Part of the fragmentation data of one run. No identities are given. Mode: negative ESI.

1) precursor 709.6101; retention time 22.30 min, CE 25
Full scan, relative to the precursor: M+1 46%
BEGIN PEAKS
87.0916;44
298.1664;57
301.1999;59
301.2325;100
END PEAKS

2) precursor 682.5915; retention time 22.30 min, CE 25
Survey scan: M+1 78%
BEGIN PEAKS
90.0986;78
115.9337;100
209.8056;85
297.2961;93
524.2664;93
END PEAKS

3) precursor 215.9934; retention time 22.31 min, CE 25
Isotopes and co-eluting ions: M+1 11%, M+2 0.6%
BEGIN PEAKS
125.8730;1
144.0083;2
157.8620;1
215.9932;100
END PEAKS

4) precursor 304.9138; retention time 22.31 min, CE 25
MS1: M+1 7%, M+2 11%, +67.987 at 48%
BEGIN PEAKS
75.9937;2
146.9603;16
174.9552;100
196.7751;2
197.2328;2
229.7834;3
248.9265;2
270.1274;2
276.9178;3
304.9142;4
END PEAKS

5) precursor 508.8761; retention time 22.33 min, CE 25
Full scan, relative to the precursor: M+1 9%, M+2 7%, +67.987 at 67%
BEGIN PEAKS
98.2766;8
143.3425;7
174.2463;7
174.9552;41
227.4888;13
295.0574;7
304.9139;100
END PEAKS

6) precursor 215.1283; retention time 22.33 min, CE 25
BEGIN PEAKS
214.9595;1
215.0093;100
215.0482;1
215.0572;1
215.1279;1
END PEAKS

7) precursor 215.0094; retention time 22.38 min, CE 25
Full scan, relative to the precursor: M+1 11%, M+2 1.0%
BEGIN PEAKS
214.9600;1
215.0092;100
215.0479;1
215.0581;1
215.0720;1
215.1274;1
END PEAKS

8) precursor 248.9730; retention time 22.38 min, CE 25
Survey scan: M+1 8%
BEGIN PEAKS
112.9845;3
154.9726;1
248.9728;100
END PEAKS

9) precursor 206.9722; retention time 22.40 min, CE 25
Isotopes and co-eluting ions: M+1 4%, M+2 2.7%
BEGIN PEAKS
95.0042;3
118.9924;13
121.0283;4
162.8936;3
162.9821;100
163.0042;3
163.0764;3
163.1127;4
206.9723;60
END PEAKS

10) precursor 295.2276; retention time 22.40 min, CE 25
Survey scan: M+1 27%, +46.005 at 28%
BEGIN PEAKS
110.9454;11
115.9191;9
158.9775;36
164.9270;15
277.2169;9
295.2272;100
END PEAKS

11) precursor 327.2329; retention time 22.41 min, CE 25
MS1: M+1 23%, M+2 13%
BEGIN PEAKS
75.0070;100
131.9174;76
194.0775;65
283.2429;84
313.6922;81
END PEAKS

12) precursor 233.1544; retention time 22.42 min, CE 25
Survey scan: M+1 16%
BEGIN PEAKS
97.0646;4
144.9522;3
145.9226;3
159.0652;10
164.9262;5
176.9421;3
188.9416;6
230.2798;2
233.1542;100
END PEAKS

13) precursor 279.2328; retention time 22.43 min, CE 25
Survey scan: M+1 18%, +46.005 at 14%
BEGIN PEAKS
110.9448;3
279.2327;100
END PEAKS

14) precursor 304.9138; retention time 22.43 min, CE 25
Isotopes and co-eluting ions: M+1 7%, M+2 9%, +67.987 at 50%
BEGIN PEAKS
111.0470;2
146.8583;2
146.9602;16
174.9552;100
301.2359;2
304.9135;7
END PEAKS

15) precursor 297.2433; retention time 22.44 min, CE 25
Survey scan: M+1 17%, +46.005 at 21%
BEGIN PEAKS
150.5245;3
297.2424;100
END PEAKS

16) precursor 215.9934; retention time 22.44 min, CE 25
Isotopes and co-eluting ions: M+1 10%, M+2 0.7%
BEGIN PEAKS
144.0081;2
157.8624;1
215.9932;100
END PEAKS

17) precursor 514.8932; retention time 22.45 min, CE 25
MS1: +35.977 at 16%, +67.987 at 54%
BEGIN PEAKS
91.9826;10
174.9550;100
228.0610;18
242.9432;62
301.2125;16
END PEAKS

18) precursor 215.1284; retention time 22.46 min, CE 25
BEGIN PEAKS
214.9599;1
214.9702;1
215.0092;100
215.0480;1
215.0573;1
215.1274;1
END PEAKS

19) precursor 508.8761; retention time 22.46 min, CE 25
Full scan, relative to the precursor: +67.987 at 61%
BEGIN PEAKS
120.5765;6
137.5042;6
174.9556;36
198.5078;6
268.6449;8
304.9139;100
END PEAKS

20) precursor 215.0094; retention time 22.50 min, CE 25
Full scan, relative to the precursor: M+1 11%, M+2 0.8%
BEGIN PEAKS
214.9600;1
214.9702;1
215.0092;100
215.0480;1
215.0576;1
215.1273;1
END PEAKS

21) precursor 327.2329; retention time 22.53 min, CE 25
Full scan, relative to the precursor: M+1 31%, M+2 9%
BEGIN PEAKS
109.9195;59
110.9472;58
204.0114;65
280.8787;61
283.2454;100
301.2258;79
END PEAKS

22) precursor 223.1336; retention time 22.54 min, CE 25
BEGIN PEAKS
94.9677;15
115.9921;19
146.8969;19
157.0226;16
162.8919;28
179.0347;17
179.0698;20
179.1065;43
181.1225;27
223.1330;100
END PEAKS

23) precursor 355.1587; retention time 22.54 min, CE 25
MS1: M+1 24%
BEGIN PEAKS
78.0123;20
110.9458;25
168.0617;22
225.7955;21
355.1576;100
END PEAKS

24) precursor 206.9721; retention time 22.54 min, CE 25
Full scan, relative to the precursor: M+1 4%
BEGIN PEAKS
118.9920;13
121.0282;4
128.9812;3
144.8988;2
162.9819;100
163.0762;3
163.1122;3
206.9723;48
END PEAKS

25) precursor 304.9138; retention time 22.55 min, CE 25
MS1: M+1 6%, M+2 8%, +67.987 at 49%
BEGIN PEAKS
146.9604;15
174.9553;100
276.9215;2
304.9124;5
END PEAKS

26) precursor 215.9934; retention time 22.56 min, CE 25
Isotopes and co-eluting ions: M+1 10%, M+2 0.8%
BEGIN PEAKS
144.0081;2
157.8628;1
215.9929;100
END PEAKS

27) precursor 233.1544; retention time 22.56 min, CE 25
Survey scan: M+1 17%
BEGIN PEAKS
97.0649;4
110.9422;2
159.0656;9
164.9260;6
176.9420;3
187.9333;2
188.9419;6
228.1877;3
228.2097;3
233.1543;100
END PEAKS

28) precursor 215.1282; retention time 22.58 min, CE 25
BEGIN PEAKS
214.9601;1
215.0093;100
215.0483;1
215.0579;1
215.1276;1
END PEAKS

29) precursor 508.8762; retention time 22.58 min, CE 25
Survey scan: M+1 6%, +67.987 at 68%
BEGIN PEAKS
98.9508;5
158.9261;6
174.9550;27
301.2214;10
304.9136;100
418.3279;7
END PEAKS

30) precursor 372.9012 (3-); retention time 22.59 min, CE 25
BEGIN PEAKS
76.1428;14
78.6754;13
100.3042;12
115.6822;12
116.6195;12
170.7793;12
174.9559;66
304.9137;100
550.1843;12
594.3738;13
END PEAKS

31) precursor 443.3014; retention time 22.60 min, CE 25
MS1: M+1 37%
BEGIN PEAKS
113.0230;93
122.8881;83
146.1911;83
228.7888;85
313.2857;100
335.0667;89
383.2801;75
425.8362;79
END PEAKS

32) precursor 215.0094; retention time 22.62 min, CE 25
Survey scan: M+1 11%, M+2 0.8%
BEGIN PEAKS
214.9601;1
215.0092;100
215.0479;1
215.0573;1
215.1279;1
END PEAKS

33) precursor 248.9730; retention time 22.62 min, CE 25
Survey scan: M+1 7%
BEGIN PEAKS
112.9845;3
154.9727;1
248.9729;100
END PEAKS

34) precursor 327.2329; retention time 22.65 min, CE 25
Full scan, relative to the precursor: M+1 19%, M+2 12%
BEGIN PEAKS
89.9271;29
110.9397;29
283.2430;45
301.2225;100
END PEAKS

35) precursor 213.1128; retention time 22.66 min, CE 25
BEGIN PEAKS
99.9245;13
105.1201;10
118.9231;38
151.1121;24
169.0860;24
169.1223;46
197.9911;16
213.1126;100
END PEAKS

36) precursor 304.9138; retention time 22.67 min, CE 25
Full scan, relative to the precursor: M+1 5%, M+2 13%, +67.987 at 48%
BEGIN PEAKS
146.9603;19
174.9553;100
229.7931;3
276.9194;2
295.1631;2
304.9123;4
END PEAKS

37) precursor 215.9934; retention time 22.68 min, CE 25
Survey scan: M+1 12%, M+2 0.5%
BEGIN PEAKS
144.0081;2
157.8624;1
215.9930;100
END PEAKS

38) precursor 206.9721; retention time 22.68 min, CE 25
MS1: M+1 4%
BEGIN PEAKS
87.8944;2
118.9923;12
121.0288;3
131.0816;2
136.0860;2
162.9821;100
163.0402;2
163.0759;4
163.1119;5
206.9722;47
END PEAKS

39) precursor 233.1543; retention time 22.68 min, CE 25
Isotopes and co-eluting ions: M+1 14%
BEGIN PEAKS
97.0646;5
100.9247;3
159.0654;8
164.9263;7
176.9395;3
188.9415;6
233.1542;100
END PEAKS

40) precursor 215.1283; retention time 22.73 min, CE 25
BEGIN PEAKS
214.9596;1
215.0092;100
215.0480;1
215.0571;1
215.1275;1
END PEAKS

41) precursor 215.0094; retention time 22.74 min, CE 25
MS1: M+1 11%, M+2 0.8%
BEGIN PEAKS
214.9607;1
215.0092;100
215.0483;1
215.0581;1
215.1275;1
END PEAKS

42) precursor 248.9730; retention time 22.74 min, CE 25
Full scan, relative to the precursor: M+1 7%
BEGIN PEAKS
112.9845;3
154.9731;1
180.9120;1
248.9729;100
END PEAKS

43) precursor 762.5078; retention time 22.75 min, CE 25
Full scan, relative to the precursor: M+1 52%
BEGIN PEAKS
150.0102;17
255.2333;66
282.3036;19
283.2430;36
301.2233;50
327.2320;100
555.5268;21
762.5119;55
END PEAKS

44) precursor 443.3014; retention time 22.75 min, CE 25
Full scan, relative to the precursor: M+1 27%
BEGIN PEAKS
77.9342;49
113.0233;100
130.1523;53
228.7889;67
301.2074;53
315.2512;55
END PEAKS

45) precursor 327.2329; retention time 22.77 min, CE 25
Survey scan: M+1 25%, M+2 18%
BEGIN PEAKS
75.0076;58
128.0745;42
229.1877;76
283.2422;100
301.2381;45
END PEAKS

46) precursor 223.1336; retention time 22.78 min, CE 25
BEGIN PEAKS
110.9551;19
161.8849;21
179.1076;26
181.1233;28
190.8890;26
223.1333;100
END PEAKS

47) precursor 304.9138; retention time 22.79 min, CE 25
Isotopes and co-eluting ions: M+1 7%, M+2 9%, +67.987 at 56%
BEGIN PEAKS
146.9604;17
174.9552;100
229.7899;3
304.9150;5
END PEAKS

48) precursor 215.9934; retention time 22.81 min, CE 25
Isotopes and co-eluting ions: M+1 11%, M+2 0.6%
BEGIN PEAKS
144.0079;2
157.8637;1
215.9930;100
END PEAKS

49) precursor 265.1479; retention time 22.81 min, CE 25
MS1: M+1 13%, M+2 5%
BEGIN PEAKS
96.9591;4
265.1475;100
END PEAKS

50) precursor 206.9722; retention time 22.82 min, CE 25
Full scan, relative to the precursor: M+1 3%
BEGIN PEAKS
79.0827;2
118.9919;12
121.0283;4
125.1614;2
129.1488;2
162.9819;100
163.0039;2
163.1110;4
206.9722;47
END PEAKS

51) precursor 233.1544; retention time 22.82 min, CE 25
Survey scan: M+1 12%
BEGIN PEAKS
97.0647;4
100.9253;2
107.0276;2
159.0655;8
164.9260;3
176.9424;3
179.8620;2
188.9407;4
230.0094;3
233.1542;100
END PEAKS

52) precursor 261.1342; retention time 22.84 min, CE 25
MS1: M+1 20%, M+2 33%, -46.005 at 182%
BEGIN PEAKS
110.9395;19
125.0960;42
187.0970;100
261.1366;56
END PEAKS

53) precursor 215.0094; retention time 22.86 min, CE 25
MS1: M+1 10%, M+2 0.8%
BEGIN PEAKS
214.9601;1
215.0092;100
215.0480;1
215.0578;1
215.1278;1
END PEAKS

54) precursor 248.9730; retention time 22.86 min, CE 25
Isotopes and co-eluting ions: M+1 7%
BEGIN PEAKS
112.9845;3
154.9727;1
248.9728;100
END PEAKS

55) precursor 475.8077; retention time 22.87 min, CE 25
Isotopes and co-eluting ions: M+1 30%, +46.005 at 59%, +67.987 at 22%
BEGIN PEAKS
83.0749;54
84.0415;44
138.8363;52
144.9114;49
229.1918;93
240.0011;53
291.2066;51
301.2215;68
401.8082;100
443.1338;55
END PEAKS

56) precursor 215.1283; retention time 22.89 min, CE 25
BEGIN PEAKS
214.9706;1
215.0092;100
215.0483;1
215.0582;1
215.1272;1
END PEAKS

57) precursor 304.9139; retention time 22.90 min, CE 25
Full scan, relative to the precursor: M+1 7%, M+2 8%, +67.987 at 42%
BEGIN PEAKS
146.9601;17
158.9778;2
174.9552;100
184.1574;2
186.2027;2
304.9150;5
END PEAKS

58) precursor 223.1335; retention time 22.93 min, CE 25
BEGIN PEAKS
146.8984;21
162.8925;33
179.0723;20
179.1069;30
181.1225;33
190.8883;22
194.9896;17
218.8588;17
223.1335;100
END PEAKS

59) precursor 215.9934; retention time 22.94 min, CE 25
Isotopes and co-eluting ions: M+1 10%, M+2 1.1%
BEGIN PEAKS
125.8726;1
144.0083;2
201.0533;1
215.9932;100
END PEAKS

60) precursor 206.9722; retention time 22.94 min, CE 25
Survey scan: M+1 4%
BEGIN PEAKS
118.9922;13
121.0280;3
162.9820;100
163.0039;3
163.0754;5
163.1115;5
206.9725;52
END PEAKS

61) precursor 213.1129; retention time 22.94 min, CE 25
BEGIN PEAKS
118.9230;36
150.8217;11
151.1118;26
169.0860;18
169.1225;38
195.1023;16
213.1126;100
END PEAKS

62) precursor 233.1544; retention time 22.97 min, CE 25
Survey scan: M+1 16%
BEGIN PEAKS
97.0643;5
116.9193;2
117.9274;3
137.0281;3
159.0652;9
164.9257;4
168.0455;3
176.9406;3
188.9414;6
233.1542;100
END PEAKS

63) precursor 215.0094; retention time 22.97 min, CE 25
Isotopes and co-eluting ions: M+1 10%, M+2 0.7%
BEGIN PEAKS
214.9600;1
215.0092;100
215.0477;1
215.0584;1
215.0724;1
215.1279;1
END PEAKS

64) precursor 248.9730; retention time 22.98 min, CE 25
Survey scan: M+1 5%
BEGIN PEAKS
112.9846;3
154.9731;1
180.9112;1
248.9728;100
END PEAKS

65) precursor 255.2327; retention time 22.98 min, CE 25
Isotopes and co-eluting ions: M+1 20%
BEGIN PEAKS
226.2453;4
255.2322;100
END PEAKS

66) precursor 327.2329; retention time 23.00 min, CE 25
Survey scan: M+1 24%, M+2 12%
BEGIN PEAKS
75.0079;51
135.1123;36
147.0821;33
174.9557;49
283.2431;90
301.2361;100
END PEAKS

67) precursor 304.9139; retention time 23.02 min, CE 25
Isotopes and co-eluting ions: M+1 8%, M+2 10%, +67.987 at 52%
BEGIN PEAKS
110.9471;2
146.9604;14
151.0585;2
174.9552;100
304.9137;3
END PEAKS

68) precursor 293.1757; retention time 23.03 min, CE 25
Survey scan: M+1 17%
BEGIN PEAKS
80.0860;6
83.0881;6
132.0492;7
163.9700;7
193.1591;12
220.1465;13
221.1544;60
236.1049;100
249.1858;8
293.1776;62
END PEAKS

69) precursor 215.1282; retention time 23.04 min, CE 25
BEGIN PEAKS
214.9603;1
214.9701;1
215.0092;100
215.0480;1
215.0581;1
215.1276;1
END PEAKS

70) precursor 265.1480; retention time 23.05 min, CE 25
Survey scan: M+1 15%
BEGIN PEAKS
96.9589;5
265.1477;100
END PEAKS

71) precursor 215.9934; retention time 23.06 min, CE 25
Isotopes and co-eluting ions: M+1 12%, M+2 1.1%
BEGIN PEAKS
144.0079;2
215.9928;100
END PEAKS

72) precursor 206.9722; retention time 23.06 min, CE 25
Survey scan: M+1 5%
BEGIN PEAKS
118.9922;14
121.0283;5
162.9821;100
163.0039;3
163.0759;4
163.1115;5
206.9723;56
END PEAKS

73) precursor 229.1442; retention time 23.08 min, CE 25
BEGIN PEAKS
110.9443;11
182.9534;27
210.9476;13
211.1336;25
229.1435;100
END PEAKS

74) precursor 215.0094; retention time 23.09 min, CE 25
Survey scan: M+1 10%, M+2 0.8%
BEGIN PEAKS
214.9599;1
215.0092;100
215.0478;1
215.0583;1
215.1276;1
END PEAKS

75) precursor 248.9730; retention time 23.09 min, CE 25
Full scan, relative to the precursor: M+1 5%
BEGIN PEAKS
112.9846;3
154.9730;1
248.9728;100
END PEAKS

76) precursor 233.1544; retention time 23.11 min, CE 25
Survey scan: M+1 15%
BEGIN PEAKS
97.0648;3
99.9243;2
100.9253;2
116.9198;3
159.0652;10
164.9263;5
176.9416;3
188.9410;5
228.2157;4
233.1542;100
END PEAKS

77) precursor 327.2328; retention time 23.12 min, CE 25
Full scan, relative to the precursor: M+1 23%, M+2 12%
BEGIN PEAKS
75.0076;66
78.0800;47
168.0566;54
283.2426;100
301.2388;74
END PEAKS

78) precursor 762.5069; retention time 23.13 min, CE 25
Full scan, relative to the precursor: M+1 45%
BEGIN PEAKS
168.8817;33
181.0905;33
255.2317;57
301.2053;87
327.2318;100
526.7532;44
762.5010;63
END PEAKS

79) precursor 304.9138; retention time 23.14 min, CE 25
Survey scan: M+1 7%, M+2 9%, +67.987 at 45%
BEGIN PEAKS
110.9469;2
146.9605;18
174.9553;100
304.9142;4
END PEAKS

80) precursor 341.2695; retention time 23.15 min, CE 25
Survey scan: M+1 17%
BEGIN PEAKS
75.0076;100
90.0293;26
130.1260;20
283.2651;35
297.2438;67
301.2355;54
341.2721;28
END PEAKS

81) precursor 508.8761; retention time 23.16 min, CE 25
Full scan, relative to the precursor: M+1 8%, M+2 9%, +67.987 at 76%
BEGIN PEAKS
132.0577;7
174.9556;45
301.2116;9
304.9140;100
END PEAKS

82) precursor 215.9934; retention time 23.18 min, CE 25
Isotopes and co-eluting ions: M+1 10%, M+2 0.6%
BEGIN PEAKS
144.0077;2
215.9927;100
END PEAKS

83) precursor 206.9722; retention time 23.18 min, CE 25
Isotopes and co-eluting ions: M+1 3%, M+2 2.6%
BEGIN PEAKS
118.9918;15
121.0285;4
121.0746;2
162.9820;100
163.0041;2
163.0755;4
163.1128;3
179.0341;2
206.9725;54
END PEAKS

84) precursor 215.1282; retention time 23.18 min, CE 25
BEGIN PEAKS
214.9607;1
214.9704;1
215.0091;100
215.0483;1
215.0582;1
215.1272;1
END PEAKS

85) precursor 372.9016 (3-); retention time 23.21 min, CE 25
BEGIN PEAKS
174.9552;68
194.7123;13
304.9134;100
END PEAKS

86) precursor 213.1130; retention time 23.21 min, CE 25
BEGIN PEAKS
118.9231;32
151.1117;24
169.0861;24
169.1223;40
195.1016;19
213.1123;100
END PEAKS

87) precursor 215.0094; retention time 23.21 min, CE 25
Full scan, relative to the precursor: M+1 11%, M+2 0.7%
BEGIN PEAKS
214.9601;1
215.0092;100
215.0481;1
215.0581;1
215.1275;1
END PEAKS

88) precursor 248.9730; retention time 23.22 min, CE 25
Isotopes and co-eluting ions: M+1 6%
BEGIN PEAKS
112.9846;3
154.9731;1
180.9116;1
248.9729;100
END PEAKS

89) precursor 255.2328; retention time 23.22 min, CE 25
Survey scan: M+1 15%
BEGIN PEAKS
90.9729;3
255.2325;100
END PEAKS

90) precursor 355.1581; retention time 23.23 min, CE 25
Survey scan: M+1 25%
BEGIN PEAKS
203.1842;19
231.2905;24
236.8357;21
237.7695;24
277.7016;23
314.8497;20
314.8987;19
355.1581;100
END PEAKS

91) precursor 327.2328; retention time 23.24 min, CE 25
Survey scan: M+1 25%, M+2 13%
BEGIN PEAKS
75.0076;42
93.9040;27
110.9413;41
235.9825;31
265.8438;45
269.2135;32
283.2426;65
301.1974;28
301.2328;100
END PEAKS

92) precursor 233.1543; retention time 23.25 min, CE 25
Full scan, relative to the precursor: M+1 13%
BEGIN PEAKS
97.0648;3
159.0645;10
164.9262;3
188.9415;5
211.0790;2
233.1542;100
END PEAKS

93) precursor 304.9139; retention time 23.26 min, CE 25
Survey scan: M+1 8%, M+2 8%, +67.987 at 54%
BEGIN PEAKS
146.9602;15
174.9553;100
301.2212;2
304.9143;3
END PEAKS

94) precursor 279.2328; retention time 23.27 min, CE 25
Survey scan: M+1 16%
BEGIN PEAKS
169.1527;3
279.2326;100
END PEAKS

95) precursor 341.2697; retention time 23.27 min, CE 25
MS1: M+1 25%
BEGIN PEAKS
75.0076;100
88.9707;24
110.9593;28
231.0561;37
266.1991;30
283.2630;48
297.2431;67
301.2184;26
341.2719;28
END PEAKS

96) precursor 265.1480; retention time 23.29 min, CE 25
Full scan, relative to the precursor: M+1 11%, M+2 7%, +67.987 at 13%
BEGIN PEAKS
96.9588;5
265.1475;100
END PEAKS

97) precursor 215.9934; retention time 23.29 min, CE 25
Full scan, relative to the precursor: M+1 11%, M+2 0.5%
BEGIN PEAKS
125.8727;1
144.0078;2
157.8625;1
215.9932;100
END PEAKS

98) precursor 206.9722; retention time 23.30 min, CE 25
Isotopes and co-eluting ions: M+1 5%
BEGIN PEAKS
118.9919;17
119.0496;2
121.0285;3
162.9820;100
163.0036;3
163.0751;5
163.1120;3
201.7737;2
206.9723;53
END PEAKS

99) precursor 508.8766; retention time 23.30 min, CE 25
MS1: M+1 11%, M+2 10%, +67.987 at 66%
BEGIN PEAKS
82.0405;7
134.8574;8
138.1462;8
174.9555;40
301.2137;14
304.9140;100
500.7126;8
END PEAKS

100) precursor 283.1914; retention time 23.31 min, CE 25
BEGIN PEAKS
110.9484;14
230.9066;10
239.2013;14
265.1806;18
283.1945;100
END PEAKS

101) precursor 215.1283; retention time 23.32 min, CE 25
BEGIN PEAKS
214.9599;1
215.0092;100
215.0482;1
215.0580;1
215.1274;1
END PEAKS

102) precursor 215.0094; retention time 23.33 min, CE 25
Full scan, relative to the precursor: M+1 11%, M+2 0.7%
BEGIN PEAKS
214.9598;1
215.0092;100
215.0482;1
215.0575;1
215.1274;1
END PEAKS

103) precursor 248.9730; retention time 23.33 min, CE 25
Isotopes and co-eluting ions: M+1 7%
BEGIN PEAKS
112.9846;3
154.9730;1
180.9113;1
248.9729;100
END PEAKS

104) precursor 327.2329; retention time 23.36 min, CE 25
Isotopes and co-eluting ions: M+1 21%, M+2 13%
BEGIN PEAKS
75.0073;37
283.2425;63
301.2263;44
327.2302;100
END PEAKS

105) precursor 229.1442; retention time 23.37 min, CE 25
BEGIN PEAKS
111.0814;11
182.9543;34
210.9487;14
211.1349;13
229.1438;100
END PEAKS

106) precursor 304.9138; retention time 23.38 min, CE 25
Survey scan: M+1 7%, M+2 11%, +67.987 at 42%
BEGIN PEAKS
115.9897;2
144.9009;3
146.9604;18
174.9553;100
304.9133;5
END PEAKS

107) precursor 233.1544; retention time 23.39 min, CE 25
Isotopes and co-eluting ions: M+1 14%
BEGIN PEAKS
97.0650;4
116.9202;5
145.9223;3
159.0651;9
164.9259;5
176.9412;3
188.9418;7
212.8374;2
228.2078;4
233.1543;100
END PEAKS

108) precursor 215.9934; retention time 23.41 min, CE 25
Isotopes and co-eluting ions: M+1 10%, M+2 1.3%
BEGIN PEAKS
125.8724;1
144.0082;2
172.0018;1
215.9928;100
END PEAKS

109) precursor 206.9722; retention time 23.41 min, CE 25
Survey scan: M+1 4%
BEGIN PEAKS
118.9921;15
121.0285;6
162.9821;100
183.9814;2
206.9721;56
END PEAKS

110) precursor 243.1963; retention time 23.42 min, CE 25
BEGIN PEAKS
115.9196;4
146.9601;30
149.9605;3
174.9552;100
200.0572;4
209.1050;3
225.1485;8
243.1974;23
END PEAKS

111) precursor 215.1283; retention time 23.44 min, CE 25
BEGIN PEAKS
214.9608;1
214.9704;1
215.0092;100
215.0483;1
215.0585;1
215.1275;1
END PEAKS

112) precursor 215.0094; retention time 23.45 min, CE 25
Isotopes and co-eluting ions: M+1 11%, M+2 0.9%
BEGIN PEAKS
214.9597;1
215.0092;100
215.0481;1
215.0574;1
215.1272;1
END PEAKS

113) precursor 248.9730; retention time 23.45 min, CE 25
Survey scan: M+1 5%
BEGIN PEAKS
112.9845;3
154.9726;1
180.9114;1
248.9728;100
END PEAKS

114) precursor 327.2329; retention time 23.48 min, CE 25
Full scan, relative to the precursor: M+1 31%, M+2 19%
BEGIN PEAKS
75.0077;88
203.9640;81
231.1139;86
283.2403;100
END PEAKS

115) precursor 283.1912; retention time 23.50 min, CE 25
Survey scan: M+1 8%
BEGIN PEAKS
97.9630;12
194.0432;11
235.1210;10
265.1815;15
283.1937;100
END PEAKS

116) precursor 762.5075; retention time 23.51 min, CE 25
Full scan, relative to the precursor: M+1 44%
BEGIN PEAKS
112.9945;49
255.2333;100
283.2432;70
301.2079;59
327.2338;71
463.5472;54
521.9673;66
762.5156;78
END PEAKS

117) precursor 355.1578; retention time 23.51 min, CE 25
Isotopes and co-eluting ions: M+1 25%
BEGIN PEAKS
116.9282;23
140.8397;21
144.9067;28
260.9417;21
355.1584;100
END PEAKS

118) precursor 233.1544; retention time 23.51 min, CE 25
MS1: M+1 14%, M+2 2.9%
BEGIN PEAKS
97.0649;3
115.8454;2
159.0656;11
164.9269;4
188.9423;4
233.1541;100
END PEAKS

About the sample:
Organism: Mus musculus
MS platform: Thermo Q Exactive Plus Orbitrap
Preparation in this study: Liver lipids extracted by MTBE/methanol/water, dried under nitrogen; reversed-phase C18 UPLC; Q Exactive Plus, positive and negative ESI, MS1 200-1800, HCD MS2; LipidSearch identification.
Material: liver
Treatment: 24 h fasting then N-acetylcysteine
Time: 3 h NAC
Genotype: wild type
Method: negative mode, reversed phase C18
Data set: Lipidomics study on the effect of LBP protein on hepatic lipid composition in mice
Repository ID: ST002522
